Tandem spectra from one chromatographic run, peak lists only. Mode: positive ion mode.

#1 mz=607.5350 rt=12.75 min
271.1540  44
351.2893  27
604.4315  41
604.9310  30
605.4304  58
605.5201  841
607.5358  999

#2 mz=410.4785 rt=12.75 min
214.2560  38
242.2855  66
410.4780  999

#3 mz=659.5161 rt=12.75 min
89.0617  13
313.3156  11
594.4506  15
645.1910  18
655.9501  147
656.0937  11
656.1982  204
656.4461  320
656.5730  11
656.6995  158
656.7825  11
656.8809  15
656.9464  70
657.1965  52
657.4548  43
657.6597  14
657.8076  13
657.8611  19
657.9895  25
659.5157  999

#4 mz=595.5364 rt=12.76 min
592.6853  242
593.4424  28
593.6873  132
593.9399  17
595.5363  999

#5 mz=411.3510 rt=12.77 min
214.2584  42
242.2862  44
411.3505  999

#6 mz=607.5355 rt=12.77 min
271.1562  49
604.4227  28
604.4510  29
605.4316  39
605.5213  791
607.5349  999

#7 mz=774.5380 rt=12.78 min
117.0932  14
438.2947  15
482.3314  15
540.3635  16
689.4949  14
703.7228  13
725.8341  29
726.1603  24
736.7297  12
737.0050  14
740.5442  43
741.0383  31
757.2978  14
757.5315  14
758.5137  15
758.7639  14
770.8866  13
771.4114  14
771.5413  19
771.7768  13
771.9203  13
772.0385  13
772.6553  18
773.0207  148
774.5384  999

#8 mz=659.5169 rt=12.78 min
644.9382  11
645.4414  23
655.9421  129
656.1972  287
656.4492  330
656.5322  14
656.6964  176
656.9498  88
657.2022  35
657.4648  37
657.9814  25
659.5169  999

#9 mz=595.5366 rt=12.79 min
592.6840  276
593.4418  44
593.6872  152
593.9448  28
595.5364  999

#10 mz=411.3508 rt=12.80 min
214.2551  24
242.2930  51
411.3510  999

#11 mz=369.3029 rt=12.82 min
324.3320  69
369.3037  999

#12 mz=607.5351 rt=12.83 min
135.0023  12
201.1113  9
215.1265  8
271.1543  33
604.4287  50
604.9287  11
605.3708  11
605.4232  28
605.5230  65
605.9312  11
607.5366  999

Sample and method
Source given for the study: food metagenome
Mass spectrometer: maXis
Study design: Untargeted LC-MS/MS metabolomics of non-fermented liquid foods and beverages such as sauces, juices, milks and sodas, from the Global FoodOmics project. Samples are ethanol extracts of diverse food items, with blanks and a standard mix as controls.
Run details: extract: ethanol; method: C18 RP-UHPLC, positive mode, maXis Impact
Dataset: GFOP - Food - Plate8 normalLQ
Keywords: Global FoodOmics, GFOP, food, beverage, liquid, metabolome
MassIVE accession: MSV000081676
